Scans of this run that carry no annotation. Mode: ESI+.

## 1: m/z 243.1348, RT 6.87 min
      M/Z       int
-------------------
 124.9879     0.091
 152.9770     0.058
 164.9831     0.069
 181.0362     0.066
 186.0203     0.083
 192.9897     0.061
 201.8737     0.050
 203.0520     0.074
 203.9931     0.077
 204.9397     0.077
 223.0179     0.072
 225.9426     0.074
 239.9480     0.127
 243.1347     1.000

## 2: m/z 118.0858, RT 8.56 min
      M/Z       int
-------------------
 115.5236     0.105
 118.0875     1.000

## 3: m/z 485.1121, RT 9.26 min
      M/Z       int
-------------------
  96.9223     0.078
 162.9965     0.062
 196.8551     0.057
 215.9959     0.060
 280.8254     0.047
 319.1133     0.049
 365.0969     0.075
 371.9241     0.062
 405.8954     0.047
 411.8941     0.052
 424.2422     0.062
 430.1574     0.091
 434.7219     0.057
 485.1154     1.000

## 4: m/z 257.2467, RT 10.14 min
      M/Z       int
-------------------
 118.0943     0.159
 145.1229     0.182
 192.9659     0.067
 197.0766     0.087
 232.8762     0.079
 245.1492     0.139
 246.0528     0.091
 246.0811     0.048
 246.8073     0.067
 251.9128     0.111
 257.2494     1.000

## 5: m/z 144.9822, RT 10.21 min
      M/Z       int
-------------------
 121.9655     1.000
 124.0686     0.050
 144.9809     0.540

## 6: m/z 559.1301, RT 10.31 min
      M/Z       int
-------------------
  75.0447     0.048
 210.9976     0.036
 225.0428     0.048
 253.0965     0.038
 301.0545     0.036
 356.0189     0.044
 357.0491     0.052
 363.0163     0.032
 373.0925     0.052
 451.9997     0.038
 486.1103     0.036
 559.1324     1.000

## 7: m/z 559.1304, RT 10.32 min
      M/Z       int
-------------------
 117.9581     0.011
 224.0503     0.010
 226.0630     0.015
 227.0383     0.009
 285.0312     0.013
 288.0027     0.013
 299.0833     0.010
 347.9647     0.013
 371.1012     0.019
 373.0931     0.039
 404.9839     0.010
 481.0963     0.009
 552.8796     0.014
 559.1286     1.000

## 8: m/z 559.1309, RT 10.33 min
      M/Z       int
-------------------
 131.0738     0.012
 223.0577     0.012
 225.0592     0.018
 227.0432     0.010
 296.0717     0.010
 340.0592     0.010
 356.0778     0.014
 357.0647     0.012
 371.0916     0.012
 373.0944     0.019
 374.0642     0.011
 375.0786     0.011
 460.9423     0.012
 559.1299     1.000

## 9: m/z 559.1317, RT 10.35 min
      M/Z       int
-------------------
 142.0817     0.023
 151.0096     0.011
 223.8829     0.019
 225.0631     0.028
 227.0410     0.013
 338.3467     0.020
 357.0672     0.013
 357.2326     0.014
 371.0961     0.013
 372.1061     0.018
 373.0974     0.026
 392.8986     0.012
 557.2956     0.012
 559.1323     1.000

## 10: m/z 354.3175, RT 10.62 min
      M/Z       int
-------------------
 113.0825     0.114
 190.9006     0.098
 216.0064     0.138
 267.2229     0.106
 267.9764     0.102
 269.9956     0.122
 270.7029     0.114
 271.2445     0.094
 306.9807     0.142
 307.8091     0.122
 313.2964     0.301
 331.3022     0.683
 332.3063     0.232
 354.3138     1.000

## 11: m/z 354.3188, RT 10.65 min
      M/Z       int
-------------------
  93.0359     0.118
 157.1021     0.136
 179.0671     0.155
 216.9114     0.118
 237.0606     0.114
 295.2817     0.118
 313.2933     0.268
 331.3012     0.945
 332.2960     0.141
 339.3076     0.155
 349.3021     0.286
 351.3151     0.141
 352.2094     0.118
 354.3169     1.000

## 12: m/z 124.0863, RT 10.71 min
      M/Z       int
-------------------
 105.0287     0.090
 124.0850     1.000

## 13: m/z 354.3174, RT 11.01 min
      M/Z       int
-------------------
  77.0049     0.100
  87.9820     0.096
 117.0707     0.096
 147.0744     0.136
 185.8880     0.066
 204.1807     0.120
 239.8815     0.090
 251.2735     0.073
 313.2939     0.140
 315.2993     0.106
 331.3021     0.276
 331.9330     0.063
 332.3081     0.209
 354.3153     1.000

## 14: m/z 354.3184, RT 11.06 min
      M/Z       int
-------------------
  76.0208     0.083
 115.0586     0.099
 117.0801     0.088
 126.1312     0.080
 131.0928     0.086
 157.0714     0.072
 215.9935     0.105
 244.1327     0.097
 265.2196     0.077
 313.2904     0.130
 331.3012     0.453
 332.3080     0.135
 336.3123     0.072
 354.3191     1.000

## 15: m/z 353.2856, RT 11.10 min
      M/Z       int
-------------------
  77.0068     0.079
 123.0410     0.106
 147.0776     0.091
 198.8904     0.079
 215.9958     0.091
 237.9879     0.102
 305.0545     0.126
 313.2902     0.094
 328.1620     0.087
 331.2673     0.106
 331.3006     0.417
 332.3032     0.157
 349.3136     0.126
 353.2817     1.000

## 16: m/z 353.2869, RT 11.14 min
      M/Z       int
-------------------
 111.0649     0.317
 129.0816     0.305
 135.0762     0.476
 164.0412     0.329
 258.2273     0.329
 265.9943     0.317
 279.0880     0.342
 313.1328     0.317
 315.3035     0.366
 331.3055     1.000
 332.3106     0.842
 339.3272     0.329
 340.1658     0.415
 349.3078     0.378

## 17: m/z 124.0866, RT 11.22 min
      M/Z       int
-------------------
 123.0897     0.086
 123.9647     0.102
 123.9845     0.036
 124.0371     0.261
 124.0868     1.000

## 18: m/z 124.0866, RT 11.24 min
      M/Z       int
-------------------
 123.0824     0.052
 123.9617     0.123
 124.0375     0.215
 124.0865     1.000

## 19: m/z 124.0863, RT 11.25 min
      M/Z       int
-------------------
 107.0158     0.061
 124.0875     1.000

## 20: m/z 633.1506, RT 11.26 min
      M/Z       int
-------------------
 168.9916     0.013
 224.9931     0.015
 286.0083     0.022
 294.8909     0.013
 301.0633     0.019
 353.2856     0.017
 357.0938     0.020
 371.1015     0.040
 373.0989     0.035
 552.8760     0.016
 568.8814     0.014
 591.3855     0.013
 609.3859     0.014
 633.1505     1.000

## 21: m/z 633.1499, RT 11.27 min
      M/Z       int
-------------------
 224.0614     0.025
 225.0387     0.015
 225.0639     0.012
 226.0430     0.012
 269.9763     0.012
 286.0108     0.013
 355.0707     0.012
 357.0627     0.014
 371.1034     0.044
 372.1022     0.044
 373.0995     0.028
 374.0886     0.019
 447.1102     0.016
 633.1489     1.000

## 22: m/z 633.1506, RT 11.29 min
      M/Z       int
-------------------
 179.9609     0.015
 211.0339     0.014
 223.0606     0.015
 224.0621     0.013
 276.8274     0.012
 286.0002     0.022
 287.0102     0.012
 301.0581     0.012
 359.0272     0.016
 371.1072     0.037
 372.0973     0.022
 373.1020     0.019
 551.6739     0.012
 633.1515     1.000

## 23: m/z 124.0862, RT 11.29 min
      M/Z       int
-------------------
 123.0905     0.197
 123.9620     0.066
 123.9783     0.100
 124.0373     0.096
 124.0852     1.000

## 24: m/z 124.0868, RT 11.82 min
      M/Z       int
-------------------
 123.0923     0.100
 123.9639     0.076
 124.0374     0.184
 124.0879     1.000

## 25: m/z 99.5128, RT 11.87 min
      M/Z       int
-------------------
  88.0034     0.804
  89.0018     0.935
  97.0104     1.000

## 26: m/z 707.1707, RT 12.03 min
      M/Z       int
-------------------
 151.0135     0.022
 226.0587     0.024
 249.8726     0.020
 285.0032     0.037
 285.1025     0.019
 297.0869     0.025
 358.7613     0.019
 373.0965     0.029
 445.1188     0.023
 446.0977     0.019
 447.1321     0.024
 561.8015     0.019
 695.6300     0.024
 707.1712     1.000

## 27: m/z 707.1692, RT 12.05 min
      M/Z       int
-------------------
 223.0687     0.024
 227.0351     0.011
 300.0681     0.017
 301.0269     0.011
 357.0669     0.015
 359.0430     0.022
 371.1002     0.011
 373.0985     0.019
 374.1015     0.018
 431.0886     0.011
 446.1174     0.015
 536.7646     0.011
 705.2170     0.015
 707.1694     1.000

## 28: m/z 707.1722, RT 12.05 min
      M/Z       int
-------------------
 207.0337     0.017
 281.0537     0.014
 299.0799     0.010
 301.0602     0.014
 309.2067     0.010
 355.0688     0.017
 356.0723     0.009
 371.1043     0.026
 372.1051     0.020
 373.0969     0.025
 431.0869     0.011
 449.1154     0.010
 542.5061     0.011
 707.1707     1.000

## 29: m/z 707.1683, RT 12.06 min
      M/Z       int
-------------------
  93.0526     0.019
 166.1288     0.026
 300.0614     0.023
 357.0712     0.020
 360.0265     0.031
 373.1029     0.040
 537.8378     0.023
 578.5883     0.024
 590.7865     0.020
 691.8235     0.020
 704.2222     0.024
 704.5594     0.020
 705.1763     0.023
 707.1689     1.000

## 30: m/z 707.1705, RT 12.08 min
      M/Z       int
-------------------
 149.0444     0.033
 151.0164     0.035
 172.9767     0.035
 184.0688     0.041
 190.0671     0.040
 223.0614     0.046
 229.0698     0.045
 299.0552     0.036
 363.7176     0.041
 417.4406     0.055
 533.2559     0.035
 578.9375     0.056
 623.7013     0.045
 707.1685     1.000

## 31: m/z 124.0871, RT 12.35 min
      M/Z       int
-------------------
 121.9660     0.021
 124.0866     1.000

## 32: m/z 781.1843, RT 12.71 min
      M/Z       int
-------------------
 223.0602     0.046
 287.0094     0.028
 299.0616     0.091
 355.0700     0.025
 358.0638     0.025
 371.1040     0.051
 372.1055     0.027
 373.1111     0.038
 432.0838     0.037
 446.1179     0.043
 505.0992     0.039
 570.9641     0.025
 615.3268     0.022
 781.1886     1.000

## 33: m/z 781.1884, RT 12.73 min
      M/Z       int
-------------------
 223.0605     0.030
 285.0113     0.015
 299.0615     0.033
 301.0609     0.019
 356.0738     0.029
 359.0338     0.020
 361.0228     0.016
 371.1022     0.060
 372.1038     0.030
 373.1007     0.017
 416.8612     0.014
 445.1193     0.030
 505.1025     0.021
 781.1904     1.000

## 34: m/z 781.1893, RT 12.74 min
      M/Z       int
-------------------
 167.0569     0.027
 225.0450     0.033
 227.0435     0.025
 298.0774     0.022
 299.0710     0.057
 355.0699     0.072
 361.0267     0.035
 371.0819     0.030
 373.0994     0.055
 429.0844     0.024
 445.1380     0.024
 447.1194     0.033
 505.1181     0.031
 781.1887     1.000

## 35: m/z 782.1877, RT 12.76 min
      M/Z       int
-------------------
 234.9856     0.912
 263.9234     0.882
 273.9328     1.000
 283.0147     0.647
 299.0398     0.941
 301.0574     0.941
 371.0966     0.735
 374.1073     0.677
 417.2455     0.764
 487.0006     0.941
 606.5981     0.677
 616.9965     0.764
 694.0134     0.735
 746.4704     0.823

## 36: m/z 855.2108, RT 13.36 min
      M/Z       int
-------------------
 297.0861     0.049
 298.0797     0.045
 299.0629     0.116
 300.0642     0.043
 355.0667     0.072
 356.0751     0.060
 357.0686     0.055
 359.0258     0.122
 371.0998     0.161
 372.1024     0.106
 373.0984     0.079
 446.1252     0.071
 447.1190     0.094
 855.2079     1.000

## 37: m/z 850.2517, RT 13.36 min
      M/Z       int
-------------------
  91.0581     0.310
 223.0618     0.502
 225.0417     0.493
 285.0096     0.770
 299.0589     0.742
 300.0635     0.460
 355.0714     1.000
 356.0661     0.620
 359.0272     0.648
 360.0348     0.268
 361.0305     0.277
 371.0949     0.784
 373.0984     0.366
 445.1092     0.380

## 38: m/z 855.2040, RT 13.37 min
      M/Z       int
-------------------
 223.0650     0.047
 226.0429     0.043
 299.0646     0.071
 300.0580     0.044
 355.0672     0.078
 356.0671     0.065
 357.0708     0.089
 371.1001     0.131
 372.1024     0.107
 373.0994     0.075
 445.1199     0.050
 446.1205     0.058
 447.1159     0.064
 855.2057     1.000

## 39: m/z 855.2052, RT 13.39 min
      M/Z       int
-------------------
 168.0477     0.102
 190.8987     0.113
 223.0576     0.115
 225.0430     0.124
 281.0519     0.113
 285.0068     0.128
 299.0577     0.104
 301.0536     0.087
 356.0737     0.139
 371.1025     0.117
 372.0981     0.136
 373.0942     0.128
 853.5271     0.092
 855.2087     1.000

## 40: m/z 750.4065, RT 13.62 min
      M/Z       int
-------------------
 219.0934     0.066
 317.0388     0.054
 331.1423     0.055
 333.0640     0.104
 335.0644     0.067
 473.1562     0.083
 489.1819     0.066
 693.3556     0.200
 694.3517     0.125
 695.3622     0.092
 709.3828     1.000
 710.3790     0.536
 711.3827     0.498
 712.3881     0.142

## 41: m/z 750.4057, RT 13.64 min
      M/Z       int
-------------------
 331.1505     0.042
 441.2974     0.034
 471.1550     0.028
 472.1519     0.042
 489.1898     0.040
 693.3535     0.171
 694.3550     0.036
 695.3423     0.034
 709.3804     1.000
 710.3859     0.418
 711.3807     0.428
 712.3755     0.190
 713.3751     0.028
 750.4126     0.035

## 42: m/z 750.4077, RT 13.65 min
      M/Z       int
-------------------
 191.1349     0.036
 219.0948     0.042
 315.0547     0.036
 331.1463     0.067
 333.0740     0.049
 471.1568     0.047
 487.1845     0.093
 693.3467     0.268
 694.3487     0.079
 695.3649     0.051
 709.3798     1.000
 710.3839     0.494
 711.3807     0.513
 712.3813     0.186

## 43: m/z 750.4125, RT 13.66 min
      M/Z       int
-------------------
 219.0938     0.038
 299.0152     0.026
 317.0412     0.028
 331.1469     0.032
 387.2144     0.054
 471.1589     0.062
 693.3512     0.131
 694.3484     0.029
 695.3638     0.052
 696.3556     0.037
 709.3828     1.000
 710.3893     0.488
 711.3801     0.406
 712.3835     0.194

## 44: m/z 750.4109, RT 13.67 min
      M/Z       int
-------------------
 219.0921     0.049
 331.1477     0.032
 487.1754     0.028
 488.1825     0.027
 489.1795     0.028
 631.4352     0.031
 693.3604     0.099
 694.3571     0.052
 695.3499     0.093
 709.3852     1.000
 710.3856     0.466
 711.3827     0.514
 712.3866     0.161
 713.3928     0.036

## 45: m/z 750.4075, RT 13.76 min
      M/Z       int
-------------------
  80.0283     0.025
 471.1548     0.026
 631.4323     0.032
 637.2922     0.023
 638.2469     0.025
 693.3492     0.210
 694.3454     0.064
 695.3602     0.048
 709.3785     1.000
 710.3860     0.412
 711.3843     0.320
 712.3880     0.202
 713.3867     0.037
 747.5380     0.030

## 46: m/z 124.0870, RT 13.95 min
      M/Z       int
-------------------
 115.9658     0.008
 124.0874     1.000

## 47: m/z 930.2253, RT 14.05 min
      M/Z       int
-------------------
 225.0341     0.055
 239.0904     0.073
 278.1137     0.047
 285.0283     0.052
 299.0662     0.068
 355.0666     0.062
 361.0233     0.102
 371.1130     0.073
 373.1004     0.075
 445.1315     0.080
 447.1234     0.076
 507.4175     0.049
 681.7163     0.054
 930.2327     1.000

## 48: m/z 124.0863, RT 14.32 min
      M/Z       int
-------------------
 105.9601     0.016
 124.0869     1.000

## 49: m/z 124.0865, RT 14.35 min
      M/Z       int
-------------------
  83.0611     0.009
 124.0866     1.000

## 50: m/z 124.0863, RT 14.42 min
      M/Z       int
-------------------
 123.0929     0.068
 123.9640     0.210
 124.0354     0.123
 124.0857     1.000

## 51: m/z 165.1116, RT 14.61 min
      M/Z       int
-------------------
  83.0464     0.092
 108.0642     0.083
 124.0811     0.178
 132.9555     0.069
 140.9901     0.063
 147.0615     0.063
 147.0843     0.076
 148.0965     0.086
 149.0773     0.083
 149.0899     0.076
 165.1105     1.000

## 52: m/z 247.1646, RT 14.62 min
      M/Z       int
-------------------
 124.0871     1.000
 125.0891     0.260
 148.0906     0.088
 175.9662     0.068
 180.0027     0.076
 181.9726     0.048
 219.1261     0.132
 247.1621     0.628

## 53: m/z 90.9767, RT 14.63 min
      M/Z       int
-------------------
  79.0014     0.166
  83.9956     0.121
  88.0038     1.000
  89.0022     0.771

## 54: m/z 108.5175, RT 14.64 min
      M/Z       int
-------------------
  79.9378     0.150
  87.0034     0.131
  97.0111     0.231
  98.0148     1.000

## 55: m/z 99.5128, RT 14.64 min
      M/Z       int
-------------------
  83.0865     0.040
  88.0048     0.216
  89.0020     0.194
  97.0098     1.000
  98.0070     0.174

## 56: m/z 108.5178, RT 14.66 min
      M/Z       int
-------------------
  85.0555     0.078
  86.9920     0.087
  87.0081     0.078
  88.0052     0.289
  89.0100     0.113
  89.9544     0.069
  91.9425     0.078
  92.9432     0.081
  97.0106     0.260
  98.0137     1.000
 101.0133     0.095
 106.0154     0.341

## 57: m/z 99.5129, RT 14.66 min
      M/Z       int
-------------------
  78.9997     0.137
  88.0059     0.286
  89.0043     0.069
  92.9494     0.037
  97.0098     1.000
  98.0069     0.376

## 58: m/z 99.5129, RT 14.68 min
      M/Z       int
-------------------
  78.0031     0.073
  79.9954     0.064
  88.0049     0.444
  89.0032     0.048
  90.9471     0.048
  91.9624     0.031
  97.0104     1.000

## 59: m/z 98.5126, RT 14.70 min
      M/Z       int
-------------------
  77.9987     0.117
  82.9961     0.060
  86.0043     0.103
  87.0045     0.562
  88.0036     0.092
  89.0023     0.075
  90.9484     0.175
  95.0307     0.080
  96.0096     1.000
  97.0102     0.453

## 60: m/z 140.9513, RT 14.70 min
      M/Z       int
-------------------
  90.9489     0.102
  97.9688     0.045
 108.9643     0.088
 112.9554     0.069
 113.9610     0.049
 116.9880     0.057
 118.9407     0.057
 118.9671     0.088
 126.9689     0.083
 130.9644     0.222
 131.9703     0.073
 132.9909     0.051
 134.9893     0.047
 140.9504     1.000

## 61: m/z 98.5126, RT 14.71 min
      M/Z       int
-------------------
  78.0010     0.089
  82.9960     0.038
  86.0070     0.083
  87.0050     0.696
  87.0895     0.028
  88.0002     0.063
  88.0228     0.037
  96.0091     1.000
  96.0928     0.030
  97.0105     0.277

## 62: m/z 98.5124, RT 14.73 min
      M/Z       int
-------------------
  77.9996     0.094
  82.9939     0.035
  87.0055     0.744
  87.0761     0.038
  88.0069     0.059
  89.9383     0.024
  90.9493     0.033
  91.0248     0.050
  91.9246     0.047
  96.0095     1.000
  97.0092     0.033

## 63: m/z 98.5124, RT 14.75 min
      M/Z       int
-------------------
  78.0012     0.075
  87.0048     0.739
  87.0836     0.046
  88.0044     0.091
  90.9486     0.141
  95.0147     0.061
  96.0100     1.000
  97.0081     0.095

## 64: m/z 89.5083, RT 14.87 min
      M/Z       int
-------------------
  78.0007     0.045
  86.0093     0.097
  87.0051     1.000

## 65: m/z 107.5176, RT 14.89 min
      M/Z       int
-------------------
  86.0043     1.000
  95.0102     0.467
  97.0270     0.383
 104.0190     0.783

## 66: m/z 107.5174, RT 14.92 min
      M/Z       int
-------------------
  77.0045     0.740
  86.0081     1.000
  88.9341     0.520
  97.0275     0.480
  98.0161     0.520

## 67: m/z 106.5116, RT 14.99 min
      M/Z       int
-------------------
  77.0020     0.058
  78.0021     0.188
  82.9993     0.058
  86.0073     0.134
  87.0061     1.000
  88.9316     0.109
  89.9367     0.056
  90.9476     0.093
  94.9432     0.054
  95.0176     0.072
  96.0117     0.212
  98.0097     0.115
  99.9476     0.175
 105.0054     0.060

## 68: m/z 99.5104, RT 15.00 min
      M/Z       int
-------------------
  78.0004     0.146
  86.0098     0.066
  87.0050     1.000
  88.0037     0.060
  88.0934     0.029
  88.9507     0.047
  90.9503     0.159
  92.9500     0.060
  96.0097     0.334
  97.0082     0.192
  97.9536     0.047
  98.0084     0.072

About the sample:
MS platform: maXis 4G
This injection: run type: blank
Dataset: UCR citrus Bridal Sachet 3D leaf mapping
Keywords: citrus, orange, HLB, greening, leaf
